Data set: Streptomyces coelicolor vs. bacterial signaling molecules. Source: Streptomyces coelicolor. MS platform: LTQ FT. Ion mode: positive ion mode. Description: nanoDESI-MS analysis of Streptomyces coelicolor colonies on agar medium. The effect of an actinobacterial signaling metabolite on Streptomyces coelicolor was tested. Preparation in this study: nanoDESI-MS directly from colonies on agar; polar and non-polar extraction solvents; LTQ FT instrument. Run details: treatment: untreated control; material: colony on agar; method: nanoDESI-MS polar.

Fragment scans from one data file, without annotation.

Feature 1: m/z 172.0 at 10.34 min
[71.9, 4]
[84.9, 4]
[86.0, 6]
[124.9, 11]
[125.8, 19]
[126.9, 7]
[129.9, 6]
[142.0, 6]
[142.9, 15]
[144.0, 6]
[145.0, 6]
[152.9, 100]
[153.9, 20]
[155.0, 5]

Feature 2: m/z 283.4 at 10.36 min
[150.0, 7]
[192.0, 100]
[192.7, 31]
[264.1, 8]
[264.9, 19]
[266.0, 7]
[273.0, 30]
[273.7, 17]

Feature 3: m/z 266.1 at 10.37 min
[98.0, 9]
[112.0, 9]
[131.0, 7]
[135.0, 5]
[143.0, 31]
[150.0, 33]
[152.0, 7]
[176.2, 7]
[184.0, 11]
[203.3, 13]
[204.0, 5]
[206.1, 5]
[210.1, 5]
[219.0, 27]
[220.1, 100]
[221.0, 12]
[222.0, 13]
[223.2, 7]
[224.3, 7]
[235.2, 10]
[237.0, 38]
[238.1, 68]
[239.0, 5]
[247.0, 100]
[248.0, 62]
[249.3, 13]
[256.2, 10]
[256.7, 7]

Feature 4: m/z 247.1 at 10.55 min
[85.8, 6]
[116.0, 6]
[117.9, 32]
[121.0, 5]
[129.0, 14]
[132.9, 19]
[147.0, 11]
[147.9, 14]
[148.9, 5]
[156.1, 6]
[175.1, 5]
[182.1, 7]
[186.0, 6]
[187.0, 6]
[200.0, 41]
[201.0, 18]
[202.0, 29]
[203.1, 8]
[211.1, 11]
[218.0, 22]
[219.0, 24]
[220.0, 6]
[228.1, 62]
[229.0, 100]
[230.0, 31]
[231.1, 7]
[237.0, 11]
[238.2, 9]

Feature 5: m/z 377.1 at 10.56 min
[132.0, 11]
[229.0, 11]
[230.0, 5]
[231.0, 12]
[245.0, 14]
[249.0, 5]
[261.0, 100]
[261.9, 11]
[332.1, 4]
[358.1, 30]
[359.1, 19]
[360.1, 12]
[367.7, 4]

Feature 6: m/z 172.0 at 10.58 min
[86.0, 7]
[124.9, 10]
[126.0, 19]
[127.9, 4]
[128.9, 4]
[129.9, 8]
[141.0, 5]
[142.0, 4]
[142.9, 14]
[152.9, 100]
[153.9, 24]
[154.9, 12]

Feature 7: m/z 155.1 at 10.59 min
[83.9, 53]
[96.1, 9]
[97.9, 19]
[99.9, 10]
[108.8, 18]
[110.8, 9]
[112.0, 27]
[113.0, 9]
[120.1, 8]
[125.9, 100]
[127.0, 32]
[128.0, 24]
[134.1, 10]
[136.0, 30]

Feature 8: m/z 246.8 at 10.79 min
[85.9, 6]
[114.9, 6]
[115.9, 7]
[117.9, 31]
[129.0, 9]
[130.0, 4]
[132.9, 16]
[147.0, 11]
[148.0, 11]
[156.1, 5]
[175.1, 6]
[187.0, 6]
[200.0, 19]
[201.0, 26]
[202.0, 12]
[203.0, 5]
[204.0, 5]
[211.0, 17]
[218.0, 13]
[219.0, 22]
[228.0, 41]
[229.0, 100]
[229.9, 14]
[236.5, 5]
[237.1, 7]
[238.1, 4]

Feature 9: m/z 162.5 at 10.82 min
[59.8, 100]
[101.9, 23]
[102.8, 83]
[117.9, 11]
[119.9, 30]
[121.0, 5]
[132.0, 7]
[133.1, 6]
[134.0, 15]
[134.9, 32]
[143.9, 30]
[145.0, 16]
[146.0, 5]
[152.8, 24]
[153.9, 5]

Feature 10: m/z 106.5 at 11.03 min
[59.8, 100]
[78.9, 22]
[87.8, 21]

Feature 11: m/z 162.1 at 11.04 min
[59.9, 33]
[89.8, 4]
[100.8, 5]
[101.9, 10]
[102.8, 29]
[114.9, 19]
[119.9, 4]
[129.9, 6]
[132.8, 9]
[142.9, 100]
[143.9, 79]
[144.9, 4]

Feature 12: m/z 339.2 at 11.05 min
[170.0, 5]
[195.2, 6]
[198.1, 5]
[210.0, 6]
[212.1, 10]
[226.1, 6]
[240.2, 6]
[254.2, 6]
[268.2, 5]
[303.2, 43]
[304.3, 15]
[320.2, 14]
[321.2, 100]
[322.2, 45]
[329.0, 5]
[330.0, 5]

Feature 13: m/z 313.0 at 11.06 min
[183.1, 8]
[194.0, 5]
[195.1, 5]
[197.1, 29]
[213.1, 8]
[215.1, 8]
[222.1, 7]
[223.1, 6]
[241.0, 6]
[250.1, 5]
[252.1, 8]
[253.1, 11]
[266.2, 26]
[267.2, 20]
[268.1, 21]
[269.2, 15]
[270.1, 7]
[276.0, 6]
[277.2, 5]
[282.0, 10]
[283.2, 5]
[284.1, 10]
[285.1, 20]
[294.1, 100]
[295.1, 61]
[296.1, 7]
[303.1, 34]
[303.8, 5]

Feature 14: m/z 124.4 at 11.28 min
[69.0, 7]
[69.9, 9]
[73.8, 6]
[79.9, 17]
[80.9, 12]
[81.9, 18]
[82.9, 100]
[84.0, 24]
[95.0, 9]
[95.9, 56]
[96.9, 31]
[101.0, 92]
[106.0, 45]
[107.0, 48]
[107.8, 10]
[108.7, 17]
[111.8, 14]
[112.7, 66]
[114.5, 92]
[116.0, 11]

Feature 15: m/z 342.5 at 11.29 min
[147.0, 19]
[162.1, 15]
[195.0, 12]
[210.0, 23]
[211.1, 24]
[213.1, 14]
[216.9, 30]
[226.1, 11]
[227.2, 12]
[229.1, 16]
[244.1, 22]
[257.0, 62]
[257.9, 24]
[295.1, 13]
[296.1, 10]
[297.2, 21]
[298.1, 10]
[299.2, 18]
[314.2, 12]
[315.2, 10]
[323.1, 63]
[324.2, 99]
[325.1, 100]
[326.1, 25]
[332.2, 14]
[332.7, 16]
[333.2, 19]
[333.8, 16]

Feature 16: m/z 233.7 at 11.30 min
[70.0, 8]
[85.9, 5]
[103.8, 7]
[109.9, 44]
[137.9, 14]
[162.0, 51]
[165.9, 100]
[187.0, 11]
[188.0, 8]
[189.1, 5]
[190.0, 21]
[191.1, 5]
[205.0, 21]
[206.0, 7]
[207.0, 61]
[215.0, 53]
[216.0, 34]
[217.0, 24]
[225.1, 5]

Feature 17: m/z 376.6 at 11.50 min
[128.9, 8]
[147.0, 14]
[226.1, 7]
[228.0, 7]
[229.0, 8]
[229.9, 15]
[233.0, 7]
[243.1, 6]
[244.1, 8]
[245.0, 18]
[246.2, 8]
[260.2, 17]
[261.0, 100]
[262.1, 40]
[317.0, 10]
[331.1, 12]
[332.1, 9]
[339.2, 10]
[341.0, 11]
[345.1, 8]
[357.2, 52]
[358.1, 45]
[359.1, 80]
[360.1, 13]
[366.6, 13]
[367.2, 7]
[367.7, 10]
[368.2, 15]

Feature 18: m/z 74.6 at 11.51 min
[51.0, 7]
[55.8, 100]
[56.9, 11]

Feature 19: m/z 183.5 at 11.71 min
[108.9, 9]
[136.0, 21]
[137.0, 19]
[153.9, 5]
[155.0, 7]
[164.9, 100]
[165.9, 88]

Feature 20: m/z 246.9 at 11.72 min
[85.9, 5]
[116.1, 6]
[117.9, 28]
[119.9, 4]
[129.0, 7]
[130.0, 4]
[132.9, 15]
[147.0, 10]
[147.9, 13]
[156.0, 4]
[175.0, 5]
[186.1, 4]
[187.1, 5]
[200.1, 10]
[201.0, 28]
[202.1, 13]
[203.0, 5]
[203.9, 4]
[211.0, 14]
[217.0, 4]
[218.0, 16]
[219.0, 22]
[228.1, 30]
[229.0, 100]
[230.1, 14]
[236.6, 5]
[237.4, 8]
[238.2, 6]

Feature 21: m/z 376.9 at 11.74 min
[131.9, 5]
[229.1, 6]
[229.9, 6]
[231.0, 4]
[245.0, 11]
[249.1, 5]
[261.0, 100]
[261.9, 15]
[285.6, 4]
[332.1, 5]
[341.0, 5]
[358.1, 32]
[359.1, 30]
[360.1, 9]
[366.7, 9]
[367.3, 6]

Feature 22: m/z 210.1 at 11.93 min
[83.8, 6]
[95.8, 6]
[109.8, 5]
[124.9, 11]
[135.9, 11]
[152.9, 7]
[162.9, 6]
[163.9, 21]
[164.9, 9]
[166.0, 38]
[167.0, 5]
[169.0, 5]
[181.0, 100]
[182.0, 15]
[183.0, 6]
[191.0, 16]
[192.0, 88]
[193.0, 12]
[194.0, 5]
[200.0, 6]
[200.5, 5]

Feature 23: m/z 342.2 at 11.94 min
[130.0, 9]
[147.1, 14]
[162.0, 19]
[211.0, 17]
[216.9, 44]
[227.1, 11]
[229.0, 13]
[244.1, 19]
[251.3, 8]
[254.0, 14]
[257.0, 95]
[258.1, 13]
[259.1, 9]
[272.0, 13]
[281.0, 12]
[284.2, 9]
[295.0, 13]
[296.2, 13]
[297.2, 13]
[298.2, 9]
[299.0, 18]
[315.2, 9]
[323.1, 74]
[324.2, 72]
[325.1, 100]
[326.2, 33]
[332.0, 15]
[332.8, 29]

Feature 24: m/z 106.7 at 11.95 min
[59.8, 100]
[78.9, 22]
[87.9, 15]
[94.3, 7]
[97.9, 10]
[103.3, 6]

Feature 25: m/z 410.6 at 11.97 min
[213.0, 5]
[229.0, 4]
[230.0, 5]
[240.0, 11]
[245.1, 5]
[250.2, 7]
[255.1, 8]
[263.0, 4]
[279.0, 17]
[319.7, 4]
[350.2, 4]
[365.1, 9]
[366.2, 5]
[378.2, 66]
[379.2, 23]
[382.4, 9]
[391.2, 17]
[392.2, 46]
[393.2, 24]
[394.2, 7]
[395.2, 100]
[396.2, 25]
[400.4, 7]
[401.2, 5]

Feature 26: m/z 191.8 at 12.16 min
[61.8, 9]
[118.9, 5]
[145.0, 12]
[145.9, 10]
[146.9, 5]
[147.9, 7]
[149.8, 16]
[154.9, 4]
[161.9, 18]
[163.1, 4]
[164.0, 8]
[172.9, 100]
[173.9, 68]
[174.9, 10]
[179.3, 7]
[181.8, 5]
[182.9, 77]

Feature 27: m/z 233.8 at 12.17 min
[69.8, 5]
[109.9, 40]
[137.8, 11]
[162.0, 54]
[165.9, 100]
[190.0, 17]
[191.0, 4]
[207.1, 59]
[215.0, 11]
[216.0, 6]
[217.0, 16]

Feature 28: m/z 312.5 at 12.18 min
[166.1, 7]
[180.1, 7]
[182.1, 6]
[183.1, 7]
[194.0, 9]
[197.0, 10]
[212.1, 10]
[213.0, 10]
[238.2, 6]
[249.1, 9]
[251.2, 13]
[252.2, 10]
[253.1, 8]
[265.1, 26]
[266.0, 30]
[267.1, 23]
[268.1, 16]
[269.1, 14]
[276.0, 11]
[282.0, 13]
[283.1, 9]
[285.1, 13]
[288.2, 7]
[293.1, 91]
[294.1, 100]
[295.1, 51]
[302.1, 13]
[302.9, 19]

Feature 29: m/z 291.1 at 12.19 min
[200.0, 100]
[200.6, 9]
[272.0, 12]
[273.1, 6]
[281.0, 21]

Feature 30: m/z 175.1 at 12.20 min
[59.8, 45]
[115.0, 14]
[116.0, 21]
[130.1, 25]
[157.0, 100]
[158.0, 85]

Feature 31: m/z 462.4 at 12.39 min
[235.0, 7]
[251.1, 9]
[330.2, 5]
[332.1, 6]
[333.3, 8]
[344.2, 5]
[346.2, 22]
[347.2, 7]
[348.2, 100]
[349.2, 6]
[362.3, 5]
[363.6, 4]
[364.2, 72]
[365.2, 34]
[366.3, 4]
[371.2, 4]
[401.2, 9]
[403.0, 6]
[417.2, 16]
[418.2, 7]
[419.2, 8]
[426.2, 4]
[443.2, 53]
[444.2, 27]
[445.1, 51]
[446.1, 6]
[452.4, 14]
[453.4, 5]

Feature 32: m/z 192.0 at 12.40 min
[61.8, 10]
[62.8, 5]
[118.8, 7]
[144.9, 12]
[146.0, 8]
[146.9, 9]
[147.9, 5]
[149.0, 5]
[149.9, 9]
[161.8, 25]
[162.4, 5]
[164.0, 5]
[172.9, 100]
[173.9, 73]
[174.9, 13]
[182.0, 4]
[182.9, 84]
[183.5, 6]

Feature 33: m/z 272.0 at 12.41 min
[111.9, 11]
[158.0, 9]
[166.1, 15]
[194.0, 5]
[197.0, 4]
[200.0, 5]
[201.1, 6]
[211.0, 20]
[212.1, 33]
[213.0, 14]
[225.0, 51]
[226.1, 8]
[227.0, 10]
[228.0, 18]
[229.0, 21]
[229.9, 5]
[236.1, 6]
[237.1, 7]
[243.0, 6]
[253.1, 100]
[254.0, 94]
[255.0, 42]
[261.9, 11]
[262.8, 10]

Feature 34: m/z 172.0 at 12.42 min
[85.0, 4]
[86.0, 5]
[124.9, 9]
[125.9, 17]
[130.0, 9]
[142.9, 12]
[144.0, 6]
[152.9, 100]
[153.9, 22]
[154.8, 7]
[161.9, 4]
[162.6, 4]

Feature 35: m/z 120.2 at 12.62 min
[71.8, 15]
[72.8, 31]
[73.8, 93]
[92.9, 10]
[101.9, 100]
[102.8, 5]

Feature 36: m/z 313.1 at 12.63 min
[182.9, 8]
[194.9, 9]
[196.9, 41]
[213.0, 5]
[215.1, 5]
[221.9, 9]
[249.1, 4]
[250.2, 4]
[252.1, 8]
[253.3, 6]
[254.7, 4]
[266.1, 27]
[267.1, 17]
[268.0, 18]
[269.1, 7]
[277.1, 5]
[282.2, 9]
[284.1, 7]
[285.0, 14]
[290.4, 5]
[294.0, 100]
[295.0, 49]
[296.0, 13]
[302.6, 5]
[303.2, 13]
[303.7, 8]

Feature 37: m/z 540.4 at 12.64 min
[312.2, 7]
[343.2, 68]
[359.1, 7]
[392.2, 6]
[393.2, 6]
[409.3, 7]
[411.1, 9]
[421.3, 8]
[423.3, 6]
[424.2, 16]
[425.1, 12]
[426.2, 9]
[427.3, 10]
[440.2, 6]
[442.3, 6]
[465.3, 9]
[478.3, 7]
[479.2, 8]
[480.2, 8]
[495.2, 25]
[496.1, 14]
[503.3, 7]
[521.2, 84]
[522.2, 100]
[523.3, 41]
[529.8, 14]
[530.6, 27]
[531.3, 7]

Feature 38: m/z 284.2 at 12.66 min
[151.9, 9]
[154.1, 7]
[166.0, 6]
[170.0, 5]
[183.9, 5]
[192.3, 17]
[193.0, 100]
[193.6, 10]
[198.0, 5]
[210.0, 6]
[218.9, 6]
[224.1, 9]
[237.0, 9]
[238.1, 12]
[239.1, 15]
[240.0, 6]
[248.0, 15]
[256.2, 6]
[257.2, 7]
[265.0, 78]
[266.1, 68]
[267.0, 18]
[268.2, 6]
[274.0, 61]
[274.6, 17]

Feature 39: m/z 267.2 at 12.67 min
[97.8, 5]
[152.0, 5]
[178.1, 5]
[220.1, 100]
[221.1, 18]
[222.0, 11]
[223.0, 8]
[224.0, 7]
[238.0, 91]
[246.4, 4]
[248.1, 47]
[249.0, 24]
[250.9, 5]
[255.3, 7]

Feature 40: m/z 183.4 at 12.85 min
[135.9, 16]
[165.0, 100]
[165.9, 15]

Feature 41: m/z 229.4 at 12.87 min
[69.8, 37]
[113.9, 14]
[114.9, 37]
[115.9, 42]
[140.9, 7]
[158.9, 41]
[166.1, 6]
[168.0, 4]
[168.9, 9]
[181.0, 22]
[183.0, 19]
[184.0, 49]
[186.0, 13]
[193.0, 7]
[210.0, 14]
[211.0, 100]
[212.0, 84]
[213.0, 18]

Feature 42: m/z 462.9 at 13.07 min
[235.1, 5]
[315.2, 7]
[316.2, 5]
[333.0, 8]
[334.3, 5]
[347.1, 16]
[348.2, 13]
[349.1, 26]
[365.1, 86]
[366.1, 10]
[367.2, 5]
[398.3, 8]
[402.1, 9]
[403.1, 11]
[417.2, 6]
[418.2, 10]
[419.2, 15]
[431.9, 6]
[434.5, 6]
[435.3, 5]
[444.1, 58]
[445.1, 100]
[446.1, 27]
[447.3, 29]
[452.7, 9]
[453.2, 10]
[453.8, 6]
[454.9, 5]

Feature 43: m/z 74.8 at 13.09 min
[50.7, 11]
[55.7, 100]
[71.2, 12]

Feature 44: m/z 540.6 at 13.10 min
[312.3, 9]
[343.2, 100]
[360.0, 8]
[393.2, 9]
[394.2, 8]
[409.1, 8]
[410.2, 11]
[411.1, 8]
[412.2, 9]
[421.2, 9]
[424.2, 23]
[425.1, 19]
[426.1, 12]
[427.2, 17]
[440.0, 10]
[442.3, 11]
[467.2, 7]
[495.2, 20]
[496.2, 17]
[505.1, 7]
[509.1, 7]
[521.2, 59]
[522.2, 97]
[523.3, 44]
[524.3, 8]
[530.2, 15]
[531.0, 23]
[531.8, 8]

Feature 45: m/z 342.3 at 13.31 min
[147.0, 11]
[162.0, 10]
[195.0, 7]
[210.1, 15]
[211.1, 12]
[213.1, 10]
[216.9, 43]
[227.1, 8]
[229.1, 7]
[244.1, 16]
[245.1, 6]
[256.9, 100]
[258.0, 17]
[281.0, 8]
[285.0, 7]
[295.2, 13]
[296.1, 8]
[297.1, 13]
[298.1, 10]
[299.1, 11]
[314.2, 8]
[323.1, 64]
[324.1, 64]
[325.1, 64]
[326.2, 12]
[332.1, 15]
[332.9, 22]
[333.9, 9]

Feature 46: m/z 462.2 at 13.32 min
[251.1, 6]
[318.2, 4]
[346.2, 26]
[347.2, 5]
[348.2, 100]
[349.1, 5]
[364.1, 67]
[365.3, 18]
[366.2, 12]
[370.9, 5]
[372.1, 5]
[392.2, 4]
[399.0, 7]
[401.1, 13]
[402.9, 7]
[404.1, 4]
[417.3, 7]
[419.1, 6]
[433.2, 6]
[435.2, 5]
[439.4, 5]
[443.1, 42]
[444.1, 28]
[445.2, 42]
[446.2, 9]
[452.1, 13]
[453.0, 5]
[453.9, 4]

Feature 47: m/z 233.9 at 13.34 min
[69.8, 6]
[109.9, 43]
[137.8, 12]
[162.0, 53]
[165.9, 100]
[189.9, 20]
[207.0, 62]
[215.0, 6]
[217.0, 18]

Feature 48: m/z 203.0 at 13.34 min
[73.9, 6]
[85.8, 12]
[112.8, 29]
[142.8, 41]
[143.9, 5]
[156.0, 4]
[158.0, 4]
[172.9, 5]
[173.9, 4]
[175.1, 7]
[183.9, 8]
[184.9, 100]
[186.0, 15]
[191.9, 6]
[193.2, 4]

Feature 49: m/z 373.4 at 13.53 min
[129.1, 11]
[147.0, 13]
[192.0, 8]
[193.0, 12]
[226.1, 10]
[229.2, 7]
[242.1, 11]
[244.2, 8]
[245.1, 12]
[257.1, 9]
[258.2, 8]
[274.0, 8]
[282.0, 17]
[282.6, 19]
[300.1, 12]
[310.1, 7]
[312.1, 8]
[313.2, 8]
[327.1, 9]
[328.1, 13]
[329.1, 8]
[343.2, 12]
[354.2, 55]
[355.2, 100]
[356.1, 47]
[357.3, 10]
[363.7, 17]
[364.5, 23]

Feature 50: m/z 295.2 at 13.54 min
[129.0, 6]
[161.1, 11]
[163.9, 4]
[166.0, 37]
[195.1, 6]
[234.1, 4]
[235.0, 5]
[248.1, 13]
[249.1, 15]
[250.1, 12]
[251.1, 7]
[252.1, 7]
[259.1, 4]
[265.0, 5]
[266.1, 9]
[266.9, 8]
[268.0, 5]
[272.4, 7]
[276.1, 73]
[277.1, 100]
[278.2, 29]
[279.2, 5]
[285.4, 18]
[286.2, 22]

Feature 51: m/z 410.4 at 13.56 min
[213.1, 7]
[229.9, 10]
[240.1, 14]
[245.0, 7]
[250.1, 11]
[251.1, 10]
[255.0, 9]
[263.1, 7]
[267.1, 7]
[278.2, 6]
[279.0, 12]
[294.1, 7]
[319.9, 7]
[363.2, 8]
[365.2, 13]
[366.2, 8]
[377.2, 6]
[378.3, 76]
[379.3, 28]
[382.3, 9]
[391.2, 47]
[392.3, 74]
[393.3, 27]
[394.2, 10]
[395.2, 100]
[396.2, 29]
[400.2, 8]
[400.9, 14]
